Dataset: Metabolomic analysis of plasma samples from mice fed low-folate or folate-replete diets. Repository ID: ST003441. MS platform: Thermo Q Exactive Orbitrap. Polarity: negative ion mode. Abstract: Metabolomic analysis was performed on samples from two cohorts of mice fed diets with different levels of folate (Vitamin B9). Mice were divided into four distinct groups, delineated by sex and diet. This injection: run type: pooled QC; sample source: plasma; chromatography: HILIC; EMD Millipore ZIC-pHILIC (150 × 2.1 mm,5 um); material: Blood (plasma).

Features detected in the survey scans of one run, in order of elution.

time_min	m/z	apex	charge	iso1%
5.09	371.188	3.8e4	-	-
5.11	135.045	1.7e5	-	-
5.11	410.158	1.5e5	-	-
5.11	79.957	9.4e4	-	-
5.11	375.160	7.8e4	-	-
5.11	363.002	6.0e4	-	-
5.11	175.025	5.4e4	-	-
5.11	119.050	3.6e4	-	-
5.13	264.001	1.1e5	-	-
5.13	420.185	7.2e4	-	-
5.15	267.060	7.6e4	-	-
5.15	84.009	6.9e4	-	-
5.17	355.017	1.5e5	-	-
5.17	427.137	4.9e4	-	-
5.17	181.048	3.9e4	-	-
5.17	210.045	3.7e4	-	-
5.19	246.082	5.8e4	-	-
5.19	190.073	4.6e4	-	-
5.19	336.153	4.0e4	-	-
5.21	326.125	1.2e5	-	-
5.21	239.040	9.1e4	-	-
5.23	317.018	5.6e4	-	-
5.23	167.035	4.7e4	-	-
5.25	135.067	3.0e5	-	-
5.27	353.034	5.1e4	-	-
5.29	269.067	3.9e5	1	12
5.29	142.051	1.3e5	-	-
5.31	158.083	3.6e5	1	8
5.31	117.037	1.4e5	-	-
5.31	133.051	1.1e5	-	-
5.31	104.044	1.0e5	-	-
5.35	194.940	6.4e4	-	-
5.35	132.996	4.6e4	-	-
5.37	220.977	8.5e4	-	-
5.37	443.033	4.8e4	-	-
5.37	310.903	4.3e4	-	-
5.39	253.120	1.4e5	-	-
5.39	205.072	3.8e4	-	-
5.39	229.072	3.7e4	-	-
5.41	226.084	1.5e5	1	12
5.41	110.036	4.1e4	-	-
5.43	320.896	6.7e4	-	-
5.43	185.869	5.7e4	-	-
5.43	215.129	5.6e4	-	-
5.45	174.955	8.0e4	-	-
5.45	411.091	6.6e4	-	-
5.45	467.142	5.9e4	-	-
5.45	110.025	4.9e4	-	-
5.45	187.867	4.7e4	-	-
5.47	292.892	7.1e4	-	-
5.47	162.960	4.6e4	-	-
5.49	474.843	4.5e4	-	-
5.49	150.023	4.1e4	-	-
5.49	140.978	3.9e4	-	-
5.51	263.023	1.5e5	-	-
5.53	303.766	7.0e4	-	-
5.53	317.149	5.9e4	-	-
5.53	114.902	4.2e4	-	-
5.53	191.020	4.0e4	-	-
5.53	282.110	3.8e4	-	-
5.55	232.925	3.0e5	-	-
5.55	243.124	1.0e5	-	-
5.55	428.288	8.9e4	-	-
5.55	180.034	8.8e4	-	-
5.55	336.073	6.6e4	-	-
5.55	381.044	5.9e4	-	-
5.55	299.158	5.8e4	-	-
5.55	155.947	5.6e4	-	-
5.55	172.062	3.8e4	-	-
5.57	160.062	4.2e5	-	-
5.57	304.053	4.0e5	-	-
5.57	292.141	3.2e5	-	-
5.57	885.556	3.0e5	-	-
5.57	335.903	1.0e5	-	-
5.57	140.072	8.2e4	-	-
5.57	233.925	5.0e4	-	-
5.57	244.119	4.9e4	-	-
5.57	343.064	4.8e4	-	-
5.59	265.148	1.1e5	-	-
5.59	103.999	6.3e4	-	-
5.59	199.073	5.2e4	-	-
5.59	194.119	3.8e4	-	-
5.61	225.796	3.6e5	-	-
5.61	89.001	2.6e5	-	-
5.61	136.863	2.3e5	-	-
5.61	312.732	1.2e5	-	-
5.61	207.078	9.7e4	-	-
5.61	231.069	8.2e4	-	-
5.61	74.025	5.5e4	-	-
5.61	239.093	4.4e4	-	-
5.61	248.151	4.4e4	-	-
5.61	279.907	4.3e4	-	-
5.61	421.009	4.2e4	-	-
5.63	336.899	3.3e5	1	24
5.63	89.048	2.7e5	-	-
5.63	189.058	2.5e5	-	-
5.63	825.739	2.2e5	1	69
5.63	317.052	1.2e5	-	-
5.63	227.794	1.1e5	-	-
5.63	465.305	8.7e4	-	-
5.63	188.061	7.9e4	-	-
5.63	426.931	7.5e4	-	-
5.63	390.158	6.5e4	-	-
5.63	311.169	6.2e4	-	-
5.63	167.108	6.1e4	-	-
5.63	301.768	5.4e4	-	-
5.63	368.961	5.3e4	-	-
5.65	187.032	3.4e5	-	-
5.65	283.164	2.9e5	-	-
5.65	216.831	2.3e5	-	-
5.65	130.082	1.9e5	-	-
5.65	190.051	1.8e5	-	-
5.65	130.092	1.1e5	-	-
5.65	100.986	1.1e5	-	-
5.65	131.085	1.0e5	-	-
5.65	122.968	9.4e4	-	-
5.65	231.049	8.2e4	-	-
5.65	239.112	6.0e4	-	-
5.65	310.130	4.5e4	-	-
5.67	103.015	2.3e5	-	-
5.67	347.957	1.7e5	-	-
5.67	173.958	1.3e5	-	-
5.67	365.968	1.3e5	-	-
5.67	419.012	9.8e4	-	-
5.67	259.921	8.6e4	-	-
5.67	305.764	7.0e4	-	-
5.69	125.900	3.2e5	-	-
5.69	167.058	2.5e5	-	-
5.69	222.016	1.4e5	-	-
5.69	172.098	1.2e5	-	-
5.69	258.079	8.7e4	-	-
5.69	91.031	8.5e4	-	-
5.69	174.041	7.8e4	-	-
5.69	284.126	7.2e4	-	-
5.69	237.005	6.1e4	-	-
5.70	272.973	4.1e5	-	-
5.70	116.935	3.7e5	-	-
5.70	289.986	3.0e5	1	28
5.70	261.079	2.2e5	-	-
5.70	192.002	2.0e5	-	-
5.70	136.101	1.9e5	-	-
5.70	341.176	1.1e5	-	-
5.70	252.965	9.0e4	-	-
5.70	148.991	6.2e4	-	-
5.72	291.090	3.6e5	-	-
5.72	387.078	3.0e5	-	-
5.72	290.983	1.7e5	-	-
5.72	301.057	1.6e5	-	-
5.72	290.181	1.3e5	-	-
5.72	330.943	1.0e5	-	-
5.72	369.067	1.0e5	-	-
5.72	290.093	9.6e4	-	-
5.72	170.080	9.2e4	-	-
5.72	101.025	7.7e4	-	-
5.72	253.038	7.0e4	-	-
5.74	130.093	1.8e5	-	-
5.74	226.969	1.7e5	-	-
5.74	300.113	1.2e5	-	-
5.74	172.019	1.1e5	-	-
5.74	130.931	1.0e5	-	-
5.74	444.941	8.4e4	-	-
5.74	350.950	7.7e4	-	-
5.76	177.957	3.5e5	-	-
5.76	294.766	3.3e5	-	-
5.76	71.014	2.5e5	-	-
5.76	826.407	1.8e5	-	-
5.76	205.868	1.8e5	-	-
5.76	262.990	1.2e5	-	-
5.76	257.925	1.1e5	-	-
5.76	133.032	9.9e4	-	-
5.76	188.093	8.1e4	-	-
5.78	114.024	2.7e5	-	-
5.78	298.990	2.2e5	-	-
5.78	206.047	1.5e5	-	-
5.78	179.956	1.2e5	-	-
5.78	283.802	1.2e5	-	-
5.78	264.161	9.8e4	-	-
5.80	285.800	1.6e5	-	-
5.80	925.716	1.0e5	-	-
5.80	117.056	8.5e4	-	-
5.80	93.035	8.1e4	-	-
5.80	242.101	7.5e4	-	-
5.80	174.078	5.5e4	-	-
5.82	186.977	1.9e5	-	-
5.82	211.009	1.3e5	-	-
5.82	188.940	8.1e4	-	-
5.82	383.699	6.6e4	-	-
5.82	154.088	6.4e4	-	-
5.82	155.947	6.3e4	-	-
5.84	200.062	1.7e5	-	-
5.84	845.578	1.1e5	-	-
5.84	243.124	9.5e4	-	-
5.84	270.102	7.8e4	-	-
5.86	894.591	7.9e4	-	-
5.86	826.741	7.7e4	-	-
5.88	826.073	2.4e5	-	-
5.88	151.040	2.3e5	-	-
5.88	167.054	6.7e4	-	-
5.90	200.105	7.9e4	-	-
5.90	303.766	7.8e4	-	-
